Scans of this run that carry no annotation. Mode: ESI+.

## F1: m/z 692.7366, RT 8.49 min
171.180:11 199.220:6 227.257:100 228.261:14 229.265:2 255.296:7 283.333:9 692.743:15

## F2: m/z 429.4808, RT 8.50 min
135.113:4 149.132:10 163.152:13 165.132:86 166.136:6 175.156:4 177.135:11 191.153:9 203.157:5 205.174:10 219.190:6 233.214:4 345.365:4 429.481:100

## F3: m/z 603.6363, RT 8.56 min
171.181:36 172.186:2 199.219:10 200.225:2 227.258:100 228.262:14 255.296:16 283.335:39 284.339:8

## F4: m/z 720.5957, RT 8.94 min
171.137:28 199.168:7 227.201:91 228.204:17 255.232:100 256.235:19 257.239:2 283.264:7 311.293:25 312.298:7 720.598:79

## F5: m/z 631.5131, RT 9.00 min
199.168:6 227.200:100 228.204:11 255.231:100 256.234:15 283.262:5

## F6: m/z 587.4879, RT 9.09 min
109.100:2 199.167:5 227.201:100 228.203:7 255.232:90 256.235:13 257.238:3 283.261:6 585.507:2

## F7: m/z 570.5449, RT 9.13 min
81.069:6 95.084:7 238.253:5 254.284:7 266.284:15 284.295:38 285.298:5 302.305:5 510.488:7 534.523:13 552.534:100 553.538:28 554.545:5 570.547:70

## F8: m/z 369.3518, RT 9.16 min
81.069:28 95.086:26 105.069:18 109.100:23 119.083:27 123.117:12 135.116:29 147.116:52 149.131:16 151.147:13 159.120:14 161.132:54 175.146:21 369.353:100

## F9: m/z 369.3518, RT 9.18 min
81.069:15 93.071:16 95.085:29 109.100:44 119.086:19 121.100:14 135.114:26 147.116:49 149.131:23 161.132:49 175.148:26 189.163:16 215.182:20 369.352:100

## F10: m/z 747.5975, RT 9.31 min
227.201:91 228.204:11 255.232:100 256.236:16 257.238:3 283.264:85 284.266:16 285.271:2 311.295:3

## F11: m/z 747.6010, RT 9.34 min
199.171:5 227.201:100 228.203:13 255.232:47 256.235:10 283.264:86 284.266:17 311.294:5

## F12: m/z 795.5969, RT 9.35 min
199.169:1 227.199:7 228.204:3 255.230:2 256.236:1 283.264:6 284.269:1 309.279:1 310.283:1 791.645:2 792.655:18 793.497:1 793.662:11 795.597:100

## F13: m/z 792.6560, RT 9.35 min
95.083:2 199.175:2 227.201:65 228.203:7 255.233:18 256.237:3 283.264:30 284.269:7 309.280:38 310.283:5 311.290:4 789.561:2 790.638:29 792.659:100

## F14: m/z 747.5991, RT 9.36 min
199.169:20 200.174:3 227.201:100 228.204:13 229.204:3 255.232:37 256.236:6 283.264:85 284.266:18 311.295:24 312.300:6 745.499:2

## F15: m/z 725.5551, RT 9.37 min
256.236:1 257.243:1 284.265:1 311.293:1 497.349:1 723.497:1 723.584:1 725.556:100

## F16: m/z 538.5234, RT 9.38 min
82.064:5 109.099:4 121.102:4 123.119:3 252.273:4 254.249:4 264.270:100 265.270:12 282.282:20 283.286:4 490.505:4 502.496:8 520.512:30 521.524:9

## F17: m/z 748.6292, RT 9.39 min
95.089:5 109.085:5 206.125:4 207.204:4 227.204:55 228.198:5 255.234:26 256.237:5 283.267:50 284.271:8 311.293:8 312.300:5 745.411:4 748.632:100

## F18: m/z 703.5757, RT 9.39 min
85.099:3 87.045:2 95.087:4 123.120:2 178.172:3 213.147:3 227.202:84 228.205:24 255.233:80 256.236:19 283.264:100 284.269:21 399.296:2 534.530:6

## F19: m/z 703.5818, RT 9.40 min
85.103:4 155.147:2 199.171:5 227.203:100 228.208:11 229.208:4 255.235:69 256.237:15 283.267:94 284.268:18 286.137:2 311.290:3 312.292:3 701.603:2

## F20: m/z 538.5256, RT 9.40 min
83.086:6 105.073:7 147.117:6 190.003:7 223.149:6 236.238:17 252.269:6 264.270:100 265.273:16 282.282:32 502.506:9 520.517:46 521.518:24 522.527:14

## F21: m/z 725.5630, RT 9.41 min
163.078:2 179.148:1 227.199:5 272.221:2 309.287:7 310.847:1 430.380:1 483.487:2 536.481:2 693.771:2 713.852:1 723.163:1 723.571:2 725.563:100

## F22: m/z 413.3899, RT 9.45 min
81.069:3 85.103:2 95.087:5 97.067:29 98.070:2 109.068:35 123.084:5 123.120:4 147.120:2 149.138:3 159.122:2 161.137:2 395.376:4 413.390:100

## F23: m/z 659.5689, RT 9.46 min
95.089:3 227.207:100 228.213:21 255.240:77 256.238:8 283.274:76 284.274:16 285.279:5

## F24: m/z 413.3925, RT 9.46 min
81.071:3 83.050:3 95.088:5 97.068:32 107.088:4 109.068:25 109.105:3 110.073:2 121.104:2 123.085:6 145.104:3 149.140:3 395.384:3 413.392:100

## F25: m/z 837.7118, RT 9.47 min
133.089:1 203.181:1 285.279:1 311.308:2 312.312:1 346.368:1 447.354:1 553.426:1 823.947:1 833.758:1 834.707:1 834.784:1 835.618:2 837.713:100

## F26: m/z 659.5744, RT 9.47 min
81.071:2 83.090:2 93.072:3 97.100:3 199.171:7 227.210:100 228.215:13 255.243:43 256.245:13 283.275:96 284.275:9 311.307:4 371.345:3 547.515:3

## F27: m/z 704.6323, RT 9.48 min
87.051:15 164.159:12 165.098:14 199.179:12 227.210:42 228.217:19 283.275:65 284.274:23 350.177:15 355.281:12 419.286:12 595.507:15 701.437:15 704.627:100

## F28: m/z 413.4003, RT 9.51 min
85.104:3 93.069:4 97.069:30 97.107:5 107.089:4 109.070:24 110.074:4 129.080:4 145.110:4 159.124:12 160.124:4 201.170:5 372.401:4 413.398:100

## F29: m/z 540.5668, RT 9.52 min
95.092:13 175.163:6 256.279:12 264.283:7 266.304:17 270.300:8 284.311:31 285.314:7 302.312:6 522.556:100 523.561:27 524.575:7 537.478:8 540.563:68

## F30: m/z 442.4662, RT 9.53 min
81.074:6 93.072:5 95.091:15 147.124:5 371.392:8 401.395:3 418.417:4 440.419:8 442.468:100

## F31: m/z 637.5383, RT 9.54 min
135.125:2 161.140:2 216.108:2 219.136:3 255.250:2 311.311:3 382.339:2 457.473:2 620.665:2 622.584:2 634.524:2 634.561:2 635.447:2 637.541:100

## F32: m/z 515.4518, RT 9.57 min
89.011:13 107.024:2 133.044:2 143.026:100 144.032:6 145.025:7 161.039:5 179.052:4 215.199:2 328.235:2 329.239:14 331.240:2 372.357:2 512.497:4

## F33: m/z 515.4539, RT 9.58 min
87.034:3 89.012:31 91.007:5 115.031:16 143.027:100 144.029:6 145.028:6 151.165:3 161.041:14 161.119:3 218.826:3 329.240:19 330.246:3 513.502:7

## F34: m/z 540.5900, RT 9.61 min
81.080:9 254.307:6 256.295:7 257.294:8 266.309:7 284.323:50 285.329:9 504.567:6 522.577:100 523.588:26 537.453:20 538.461:18 538.558:5 540.587:24

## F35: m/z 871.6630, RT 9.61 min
432.243:8 446.250:8 447.258:11 459.264:18 460.270:9 461.280:13 462.283:9 533.308:50 534.310:25 592.326:30 593.333:100 594.338:34 867.734:9 871.657:65

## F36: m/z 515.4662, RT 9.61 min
89.012:16 97.110:5 115.033:9 116.079:6 143.029:100 144.035:8 145.026:6 161.042:8 238.106:7 329.262:7 331.234:5 415.452:5 470.483:7 495.529:6

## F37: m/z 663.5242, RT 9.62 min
251.072:28 327.113:32 328.116:12 383.179:44 439.250:54 440.251:13 495.320:77 496.325:19 551.384:35 552.390:13 607.455:100 608.458:38 609.460:12 663.523:100

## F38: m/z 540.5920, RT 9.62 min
81.077:9 123.127:8 256.290:28 267.310:11 284.323:33 285.330:6 302.343:19 504.562:6 522.580:100 523.581:24 524.590:8 537.461:7 538.449:11 540.590:19

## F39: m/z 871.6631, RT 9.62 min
433.280:7 445.255:9 459.264:17 460.274:21 461.286:11 505.273:15 533.313:43 534.305:16 585.467:8 592.332:38 593.340:100 594.344:28 595.355:7 871.663:82

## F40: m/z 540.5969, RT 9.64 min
81.079:14 109.117:10 254.303:12 256.292:50 257.296:12 266.317:12 284.325:57 285.326:25 298.313:9 302.343:12 522.580:100 523.588:25 537.447:9 540.590:46

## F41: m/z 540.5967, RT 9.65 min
80.066:8 82.081:9 84.096:9 254.316:8 256.295:34 266.317:27 284.327:51 302.340:13 522.356:9 522.585:100 523.590:27 537.446:8 538.454:15 540.597:17

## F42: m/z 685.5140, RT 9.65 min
122.041:4 223.171:4 252.083:3 327.112:4 328.125:3 358.289:4 387.241:5 475.472:4 497.332:4 638.291:4 664.528:6 664.705:4 683.504:4 685.514:100

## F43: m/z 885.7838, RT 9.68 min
227.231:5 228.230:2 256.272:2 283.300:1 312.341:2 373.223:1 478.282:1 519.304:1 642.563:1 685.579:1 881.827:2 882.740:1 882.823:1 885.780:100

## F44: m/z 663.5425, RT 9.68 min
244.194:6 251.081:10 307.156:9 308.150:6 327.112:6 383.194:21 439.261:41 440.263:19 495.332:40 496.335:11 551.399:32 607.466:39 608.470:19 663.543:100

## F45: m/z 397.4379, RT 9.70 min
81.080:22 95.098:30 97.110:33 119.100:25 123.132:22 147.134:25 161.160:33 163.174:18 203.198:16 217.225:33 257.260:29 261.287:19 315.348:17 397.436:100

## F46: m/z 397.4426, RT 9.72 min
85.115:14 109.114:13 111.136:20 123.144:16 147.136:20 148.141:17 161.154:50 175.173:36 176.177:14 213.202:13 215.208:23 217.229:19 257.271:26 397.442:100

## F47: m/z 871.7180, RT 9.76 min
431.262:9 445.276:7 446.284:7 459.293:7 460.301:14 461.310:11 505.310:7 533.343:41 534.347:13 535.349:5 592.368:20 593.376:52 594.378:20 871.719:100

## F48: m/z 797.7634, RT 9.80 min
166.162:1 227.245:1 255.277:1 283.322:2 284.314:1 541.494:1 664.786:1 671.858:1 792.436:1 793.799:2 794.802:3 795.678:1 795.832:2 797.762:100

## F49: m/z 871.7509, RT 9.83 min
431.279:8 445.291:8 446.300:11 447.309:10 459.315:9 460.317:29 461.330:20 505.326:13 533.364:77 534.367:14 592.389:37 593.396:86 594.399:30 871.752:100

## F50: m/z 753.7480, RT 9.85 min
81.044:1 137.136:1 239.057:1 255.300:1 256.285:1 283.029:1 309.336:1 311.362:2 312.382:1 528.852:1 750.701:1 750.778:1 751.457:1 753.748:100

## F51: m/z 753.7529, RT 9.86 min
751.750:1 753.753:100

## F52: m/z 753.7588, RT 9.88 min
255.289:1 751.778:1 753.760:100

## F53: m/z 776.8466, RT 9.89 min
219.224:6 227.251:8 249.204:8 255.288:23 272.265:6 283.328:16 299.197:6 309.348:12 311.365:21 313.263:6 551.523:12 773.812:7 774.837:6 776.841:100

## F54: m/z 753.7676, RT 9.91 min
124.128:1 165.132:1 187.195:1 255.297:2 309.343:1 380.310:1 475.563:1 500.341:1 595.862:1 709.565:1 749.820:1 751.675:1 751.790:2 753.767:100

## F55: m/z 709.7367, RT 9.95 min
97.124:1 115.141:1 175.181:1 217.250:1 283.330:1 292.340:1 330.369:1 425.395:1 561.436:1 706.771:1 707.630:1 707.725:1 707.755:1 709.735:100

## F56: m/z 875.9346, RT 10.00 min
283.333:99 284.337:21 285.340:2 311.371:100 312.374:19 593.420:3 872.792:2

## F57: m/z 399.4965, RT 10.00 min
81.088:49 83.104:39 95.107:70 109.126:53 111.143:39 123.144:41 135.150:71 149.171:100 163.189:45 177.206:27 191.224:35 203.230:24 217.250:41 231.268:39

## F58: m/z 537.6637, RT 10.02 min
105.093:3 131.118:6 147.154:4 157.139:4 187.168:14 199.170:5 200.181:5 213.191:7 282.349:100 283.350:18 355.402:4 369.416:9 444.483:6 537.656:58

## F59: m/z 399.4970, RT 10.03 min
81.089:54 83.105:49 93.092:39 95.108:100 97.124:41 109.127:81 121.132:34 123.147:91 135.149:62 149.168:63 151.185:42 163.191:39 165.205:31 203.228:50

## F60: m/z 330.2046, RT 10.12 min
83.063:18 120.077:16 124.087:54 125.086:15 148.086:17 165.113:78 207.126:100 208.124:25 223.063:13 226.894:50 230.141:19 240.877:13 282.881:55 308.899:19

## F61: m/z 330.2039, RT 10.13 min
124.087:35 134.106:9 144.955:9 165.116:37 180.889:10 204.884:10 207.123:56 208.881:18 215.901:17 226.893:42 254.888:11 264.869:10 282.883:100 284.880:29

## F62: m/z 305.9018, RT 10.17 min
84.957:17 198.881:16 222.871:21 228.879:40 230.874:28 240.874:17 246.889:24 258.887:100 260.884:50 262.881:19 264.895:21 281.900:17 284.879:16 299.873:16

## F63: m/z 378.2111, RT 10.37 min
141.000:24 144.996:15 199.004:17 227.201:21 229.055:12 332.866:24 334.159:12 335.170:36 336.174:12 337.180:25 353.178:16 355.154:12 355.192:100 356.192:25

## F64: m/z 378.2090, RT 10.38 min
172.994:12 174.993:12 241.059:19 281.096:16 284.921:14 314.141:14 331.137:17 333.150:12 335.162:44 337.184:21 348.823:13 353.185:16 355.193:100 356.195:45

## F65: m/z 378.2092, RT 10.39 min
138.982:9 142.973:8 165.001:13 223.042:9 306.852:9 331.126:9 332.870:9 335.164:43 336.172:12 337.188:11 350.151:8 353.190:23 355.194:100 356.193:23

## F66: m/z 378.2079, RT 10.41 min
144.998:7 151.019:5 167.015:6 314.860:6 333.163:7 335.165:20 336.168:8 337.180:9 351.167:9 353.176:17 354.178:5 355.191:100 356.198:34 364.369:5

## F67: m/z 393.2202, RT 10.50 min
149.025:42 175.043:13 179.047:16 227.170:15 229.034:13 238.914:13 248.912:19 325.148:33 327.167:22 329.177:24 347.189:100 348.191:39 348.871:17 365.198:37

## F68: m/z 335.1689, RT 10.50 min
117.976:16 149.004:19 164.892:22 208.877:22 212.028:15 227.895:18 255.066:25 258.864:21 275.851:17 276.873:18 289.875:21 306.847:19 333.154:38 335.166:100

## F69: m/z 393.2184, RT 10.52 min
79.055:20 149.021:55 221.048:20 227.196:25 325.143:37 327.163:22 329.170:51 340.950:18 347.187:100 348.194:30 348.876:22 355.194:23 365.204:36 367.200:29

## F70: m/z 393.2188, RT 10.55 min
146.972:10 151.989:14 167.032:16 263.098:15 268.099:18 282.892:13 311.172:20 325.145:16 329.179:13 334.166:14 346.228:10 347.184:100 352.177:12 365.199:44

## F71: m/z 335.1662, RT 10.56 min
90.945:25 133.081:20 142.002:21 152.023:33 198.037:21 219.874:27 226.898:26 282.883:39 284.878:29 289.101:21 289.869:22 309.866:27 333.151:26 335.167:100

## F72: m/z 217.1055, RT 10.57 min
83.087:12 114.980:20 127.856:13 131.933:15 132.956:12 133.946:13 161.969:24 167.990:21 188.983:15 202.136:14 202.968:15 204.934:13 214.987:11 217.105:100

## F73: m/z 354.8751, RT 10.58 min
85.100:13 146.969:14 150.964:13 205.832:13 256.074:13 258.864:13 282.887:14 291.867:27 322.366:13 331.223:14 331.859:100 332.860:23 348.173:13 353.230:19

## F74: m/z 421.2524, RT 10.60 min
147.116:15 280.816:15 335.164:41 337.184:16 353.178:38 354.188:21 355.191:75 357.210:100 357.823:18 375.220:93 376.227:42 393.225:41 394.227:16 398.237:21

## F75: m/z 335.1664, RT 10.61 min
149.010:17 186.851:15 199.871:18 201.029:16 226.893:19 253.898:15 254.886:17 276.862:20 281.883:16 283.098:22 309.873:18 314.865:18 333.151:27 335.169:100

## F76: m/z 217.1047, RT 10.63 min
84.079:16 108.960:19 111.969:15 113.962:26 115.986:14 146.966:13 147.048:17 147.994:22 154.089:15 157.962:11 176.978:13 180.887:11 194.978:13 217.107:100

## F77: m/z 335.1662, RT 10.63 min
79.056:17 155.015:17 178.921:14 179.052:13 201.869:14 215.052:19 219.874:26 226.894:15 238.067:14 264.876:14 282.883:40 331.160:16 333.154:35 335.166:100

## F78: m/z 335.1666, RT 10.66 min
113.976:27 128.030:20 143.984:27 166.998:19 171.012:18 177.005:19 226.893:22 280.871:22 282.886:29 285.811:26 299.858:19 309.872:36 333.154:36 335.168:100

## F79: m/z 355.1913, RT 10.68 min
237.005:15 243.848:15 251.846:22 256.878:15 276.876:26 291.864:22 304.872:20 309.974:16 329.155:18 331.854:100 333.852:17 336.186:19 353.179:17 355.193:34

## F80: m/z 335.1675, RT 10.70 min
149.004:27 164.993:25 197.024:21 201.020:23 215.901:31 223.879:20 226.900:38 241.073:23 282.881:44 285.057:19 309.139:20 309.878:25 333.152:32 335.163:100

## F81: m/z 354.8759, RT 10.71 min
81.068:26 84.051:18 166.978:19 215.041:19 224.898:19 241.863:20 269.856:32 303.856:37 327.842:24 329.175:30 331.140:19 331.857:100 335.172:21 348.192:22

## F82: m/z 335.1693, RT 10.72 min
112.968:22 146.988:25 148.992:18 164.023:22 168.999:28 196.127:23 202.055:21 203.936:21 226.894:31 236.046:38 283.102:26 331.213:21 333.169:41 335.166:100

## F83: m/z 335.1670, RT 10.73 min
79.053:14 165.000:16 201.040:14 206.078:16 208.879:13 226.892:12 247.081:12 270.084:12 276.875:15 281.874:12 305.871:14 333.148:25 333.167:21 335.167:100

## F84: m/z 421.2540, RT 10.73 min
131.988:12 134.989:13 162.971:13 227.198:15 282.777:14 333.149:19 334.150:16 353.175:12 355.191:63 356.187:19 357.203:36 358.208:17 375.213:100 393.230:30

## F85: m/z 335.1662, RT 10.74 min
159.972:15 176.954:15 179.987:21 226.892:23 227.200:22 253.880:18 255.884:18 264.032:16 271.868:29 282.889:20 284.126:21 312.878:21 333.157:47 335.165:100

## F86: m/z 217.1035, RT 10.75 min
84.960:13 85.090:11 93.033:8 129.049:10 131.973:34 147.990:14 153.939:8 154.985:9 159.969:13 186.928:8 192.989:15 193.969:11 194.994:15 217.106:100

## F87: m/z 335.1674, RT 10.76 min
151.992:17 169.025:21 202.239:23 209.938:18 226.061:19 227.196:17 253.884:20 281.875:37 303.873:17 308.375:23 309.139:43 312.874:24 333.148:97 335.168:100

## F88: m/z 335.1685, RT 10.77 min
82.958:16 159.974:14 179.016:20 180.884:15 181.038:14 186.947:16 188.013:18 219.877:16 282.885:16 289.875:15 297.862:15 309.138:21 333.150:45 335.167:100

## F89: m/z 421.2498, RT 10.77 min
119.086:13 155.017:19 159.970:12 179.021:16 335.171:18 355.191:85 357.200:45 361.310:12 365.148:14 375.219:100 376.212:20 393.218:17 397.828:16 418.233:13

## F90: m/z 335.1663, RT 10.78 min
133.090:7 138.981:10 154.006:10 203.014:7 205.844:8 226.890:13 282.878:8 291.872:11 306.872:8 312.861:8 313.193:9 327.969:8 333.155:18 335.168:100

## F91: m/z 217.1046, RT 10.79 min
95.973:13 123.031:15 144.980:12 149.982:7 151.013:16 168.954:11 168.992:12 173.078:10 174.905:7 175.974:12 193.966:15 194.943:22 208.883:10 217.102:100

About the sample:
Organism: Homo sapiens
Mass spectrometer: maXis
Preparation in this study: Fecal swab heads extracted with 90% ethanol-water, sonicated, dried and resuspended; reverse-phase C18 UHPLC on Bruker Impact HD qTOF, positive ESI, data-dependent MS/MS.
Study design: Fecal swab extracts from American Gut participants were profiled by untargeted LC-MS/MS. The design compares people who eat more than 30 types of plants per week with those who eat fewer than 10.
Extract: 90% ethanol-water
Material: feces (swab extract)
Project: AMG Veg 500 09222016
Keywords: fecal, American Gut, plant eaters
MassIVE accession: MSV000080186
